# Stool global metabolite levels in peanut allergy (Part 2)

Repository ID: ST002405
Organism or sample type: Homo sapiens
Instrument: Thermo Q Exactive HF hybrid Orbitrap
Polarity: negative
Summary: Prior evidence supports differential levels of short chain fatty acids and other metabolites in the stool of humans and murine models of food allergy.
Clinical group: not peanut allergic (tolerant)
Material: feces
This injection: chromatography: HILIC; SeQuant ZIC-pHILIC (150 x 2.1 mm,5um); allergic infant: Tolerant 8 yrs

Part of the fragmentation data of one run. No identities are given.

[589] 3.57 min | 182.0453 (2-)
182.0455 635
138.0553 999
120.0446 34
108.0445 340
92.0496 34

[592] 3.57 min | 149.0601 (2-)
155.3935 7
149.0602 999
138.4205 6
133.2373 8
133.2271 9
121.7916 7
101.2137 6
96.0686 9
91.8587 9
83.9292 6
80.2667 7
77.9444 7
76.5702 7
76.3762 7
73.1567 7
58.9379 8

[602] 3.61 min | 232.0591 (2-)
367.1588 37
259.1025 8
257.1923 8
255.1756 21
232.0595 999
96.9591 250
80.9642 8
79.9563 116

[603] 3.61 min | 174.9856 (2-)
174.9857 50
131.0702 34
113.0595 34
112.9846 999
93.0335 88
68.9947 592

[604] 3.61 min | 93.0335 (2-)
93.0336 999
76.9865 10
65.0386 27

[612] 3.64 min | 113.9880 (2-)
113.9879 129
69.9980 964
68.9947 999

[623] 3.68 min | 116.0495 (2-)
116.0497 999

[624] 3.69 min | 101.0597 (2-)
101.0598 999
60.9918 18
56.9947 28

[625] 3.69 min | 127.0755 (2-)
138.5683 7
133.0015 7
127.0756 999
121.7868 7
111.4627 5
107.8798 6
92.8265 5
83.1065 7
83.0826 7
79.4545 8
76.1466 5
76.0951 6
76.0380 5

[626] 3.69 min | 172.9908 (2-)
172.9910 999
93.0336 988
79.9563 129

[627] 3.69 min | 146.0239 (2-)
154.8458 5
146.0241 999
132.7545 6
118.0288 7

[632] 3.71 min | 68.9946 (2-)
87.5278 11
83.6502 14
83.5985 10
83.5933 13
83.4646 9
79.7689 9
77.9458 10
76.4844 13
73.2536 9
68.9947 999
63.1280 8
62.5576 10
58.9408 9
53.6684 8

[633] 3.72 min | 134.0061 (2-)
134.0062 999
57.9746 334

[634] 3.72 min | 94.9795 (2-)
94.9796 385
76.9690 999

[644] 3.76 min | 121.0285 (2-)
121.0287 999
108.0207 28
95.0126 5
93.0335 22
92.0256 21
91.0177 11

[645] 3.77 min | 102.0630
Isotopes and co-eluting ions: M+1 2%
102.0631 999
95.9273 19
73.0127 15

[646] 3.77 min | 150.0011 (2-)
150.0013 999
108.0446 18

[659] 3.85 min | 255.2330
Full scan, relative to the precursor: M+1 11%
255.2334 999
255.1590 20

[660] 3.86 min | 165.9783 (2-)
165.9786 999
134.0062 201
102.0341 24
94.0289 8
79.9563 81
63.9435 8
57.9746 105

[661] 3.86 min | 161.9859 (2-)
161.9861 586
82.0288 999
77.9645 155

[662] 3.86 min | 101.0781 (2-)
87.9298 927
80.3411 920
80.2893 859
76.8416 905
76.8371 979
76.8323 944
76.8060 913
76.7972 999
73.6558 870

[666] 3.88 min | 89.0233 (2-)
107.8837 23
96.2292 18
92.3957 16
89.0234 999
87.0069 16
86.3665 20
83.9815 21
80.2979 17
77.9454 20
77.0421 16
76.9481 18
76.8627 19
76.8418 16
73.6089 19
71.0126 25
70.7731 19
70.6985 20
58.9373 17

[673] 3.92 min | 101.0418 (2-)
101.0599 999

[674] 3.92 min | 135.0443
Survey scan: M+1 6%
135.0446 999
126.0536 123
102.1270 128
91.0538 665
81.0044 144
77.9422 169
77.0883 163
58.9361 156

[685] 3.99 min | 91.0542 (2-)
93.0004 723
75.9612 49
74.9897 999
59.9662 124

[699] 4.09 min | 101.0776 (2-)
80.5497 999
76.6142 959

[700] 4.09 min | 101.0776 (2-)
96.2323 999
91.8674 794

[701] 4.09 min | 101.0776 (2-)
101.0599 999

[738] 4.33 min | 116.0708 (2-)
133.1811 127
116.0709 999
114.0553 690
101.0306 108
100.0393 369
98.0603 139
96.2318 123
86.3689 91
84.3647 96
84.3588 91
84.3182 111
80.6126 105
77.9476 114
73.8679 100
72.0445 587
70.7004 95
70.0287 127
58.9391 101

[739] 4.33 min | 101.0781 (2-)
107.8791 999
96.5185 613
96.2257 974
87.5438 874
86.3636 766
77.9430 780
64.4161 685
60.8709 624
58.9361 743
54.1269 681

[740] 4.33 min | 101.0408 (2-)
101.0599 999

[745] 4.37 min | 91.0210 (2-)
93.0003 688
91.0211 160
75.9613 56
74.9897 999
59.9662 106

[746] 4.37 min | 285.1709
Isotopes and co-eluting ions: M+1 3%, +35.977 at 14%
285.1712 999
255.0448 23
241.0654 13
211.0542 10
195.0771 26
57.0334 10

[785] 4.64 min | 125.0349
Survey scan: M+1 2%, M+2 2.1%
125.0346 999
101.9689 59
101.9087 57
84.0157 58
83.9487 58
77.9463 67
59.9739 50
58.9403 61

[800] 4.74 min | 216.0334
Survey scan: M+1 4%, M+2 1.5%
216.0337 999
201.0100 602
200.0023 28
136.0397 21
80.9642 272
79.9564 217

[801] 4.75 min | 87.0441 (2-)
87.0441 999
83.9739 15
83.9460 15
83.8244 13
80.2814 14
76.8319 17
76.7574 14
76.6964 18
76.6646 15
73.5212 12
70.6951 13
70.4938 13
70.4898 15
70.4125 11
67.5736 14
58.9377 13
54.1268 15

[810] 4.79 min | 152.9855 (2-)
152.9857 999
123.0442 32
111.0751 94
110.0712 26
96.9592 213
80.9642 342
79.9563 511
73.0284 24

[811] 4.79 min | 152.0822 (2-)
152.0823 156
110.0714 999
81.0448 71
80.0370 30

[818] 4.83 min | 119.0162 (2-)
133.1690 934
129.1646 632
121.7898 999
101.8026 699
96.8697 657
96.2261 659
92.3134 814
88.0118 642
80.4621 817
80.4260 643
80.3854 837
77.0137 780
76.9637 755
76.9090 780
73.7141 616
70.6968 770
64.4173 940
54.1273 637

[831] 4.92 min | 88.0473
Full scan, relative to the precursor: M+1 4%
88.0475 999
77.9445 10
76.9252 9
73.9877 6
58.9371 8

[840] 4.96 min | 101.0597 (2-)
101.0599 999
87.4599 6
60.9920 8
56.9945 24

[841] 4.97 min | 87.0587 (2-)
77.9440 999
76.3230 790

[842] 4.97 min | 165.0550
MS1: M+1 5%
165.0550 496
149.0089 30
121.0650 999
121.0285 97
119.0493 753
106.0415 87

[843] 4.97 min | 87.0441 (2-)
87.0441 999

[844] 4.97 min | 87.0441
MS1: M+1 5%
87.0442 999

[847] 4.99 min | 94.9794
94.9796 400
76.9690 999

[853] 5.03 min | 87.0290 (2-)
87.0442 999

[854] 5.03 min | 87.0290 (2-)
87.0442 999

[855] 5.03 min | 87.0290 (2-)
87.0442 999

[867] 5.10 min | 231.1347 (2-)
231.1351 409
187.1086 999
169.0978 39
143.1183 100
130.0866 133
74.0237 58

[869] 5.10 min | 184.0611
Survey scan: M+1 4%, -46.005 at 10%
184.0611 999
166.0504 51
140.0709 794
98.0603 45
96.0445 112
84.0444 46
83.0495 42
70.0286 38
69.0333 33

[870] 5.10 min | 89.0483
89.0482 999
76.6959 25
76.6555 23
76.4566 19
73.4808 20
73.4538 17
73.2896 18
73.1215 16

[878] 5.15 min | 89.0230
89.0234 999
83.9408 17
76.8858 24
58.9422 19

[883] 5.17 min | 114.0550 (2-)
114.0551 497
112.0395 999
84.0081 205

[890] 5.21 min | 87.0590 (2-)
87.0442 999

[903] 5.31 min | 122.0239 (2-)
133.2157 54
122.0239 999
107.8857 39
94.0288 34
88.2165 35
88.1845 36
88.1671 34
84.2485 37
84.2245 35
84.2186 40
84.0503 34
78.0335 167
77.9466 52
77.0687 37
77.0539 41
76.9070 40
67.4006 32
52.7047 34

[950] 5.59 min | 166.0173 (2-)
166.0175 999
138.0554 24
122.0684 177
122.0320 15
121.0654 24
120.0527 131
119.0493 22
80.9639 25
79.9563 445

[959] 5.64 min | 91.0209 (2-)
93.0004 704
91.0211 181
75.9613 46
74.9898 999
59.9662 116

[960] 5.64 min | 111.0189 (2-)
111.0191 999
107.8839 30
101.7913 27
100.9220 24
86.3662 34
85.9300 24
80.4409 27
77.1800 34
76.9614 31
73.7811 26
58.9401 23
58.9370 28
57.4979 22
54.1289 25
52.4530 22

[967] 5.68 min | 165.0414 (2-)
165.0407 999
150.0176 68
122.0351 136
121.0650 999
121.0287 74
119.0494 638
107.0494 46
106.0414 66
94.0401 48
93.0336 203
80.9642 117
59.0128 191

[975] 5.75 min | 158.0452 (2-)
158.0452 627
114.0551 282
112.0394 999
86.0601 585
84.0444 82

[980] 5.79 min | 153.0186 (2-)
153.0187 913
123.0079 44
109.0286 999
108.0208 825
95.0127 39
85.0286 39

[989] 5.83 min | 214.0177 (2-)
214.0179 999
172.0069 16
170.9991 75
150.0552 14
134.0602 78
128.0345 71
108.0442 6
107.0367 89
92.0495 55
79.9563 161

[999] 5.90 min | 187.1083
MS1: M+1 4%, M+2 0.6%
187.1086 999
143.1183 261
143.0708 10
135.0439 9
133.1043 9
130.0865 22
116.0709 40
115.0864 23
88.0394 126
79.9561 10
74.0235 37

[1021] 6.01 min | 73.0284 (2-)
73.0285 999

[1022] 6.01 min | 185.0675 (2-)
185.0664 31
142.0615 999
125.0348 232
113.0347 158
98.0112 150
59.0240 36

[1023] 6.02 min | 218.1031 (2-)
218.1031 695
188.1120 95
146.0815 448
99.0439 39
88.0394 999
71.0491 125
71.0128 78

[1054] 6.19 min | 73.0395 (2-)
73.0285 999

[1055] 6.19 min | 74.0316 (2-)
74.0318 999

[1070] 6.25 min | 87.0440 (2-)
96.4202 7
87.0442 999
83.7388 6
83.6707 6
83.6379 6
79.9014 6
77.9478 7
76.5530 6
64.4194 7
59.0699 5
53.5316 6

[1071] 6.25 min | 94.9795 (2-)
94.9796 422
76.9690 999

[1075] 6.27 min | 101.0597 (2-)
106.9830 14
101.0598 999
96.2353 18
96.2287 30
91.7065 16
87.3748 20
83.5802 14
83.5582 17
83.5528 25
83.4555 16
79.9061 18
79.8857 19
79.8805 18
79.8697 18
76.4499 20
76.4452 20
60.9917 58
56.9946 127

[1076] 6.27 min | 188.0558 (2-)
188.0562 999
144.0659 466
142.0502 796
126.0554 68
124.0394 25
116.0707 89
114.0551 241
102.0545 31
98.0237 316
96.0440 26
83.0124 39
72.0441 33

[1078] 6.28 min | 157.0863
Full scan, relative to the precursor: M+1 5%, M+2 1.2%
157.0864 999
154.9575 5
154.9452 5
107.8778 7
84.1049 5
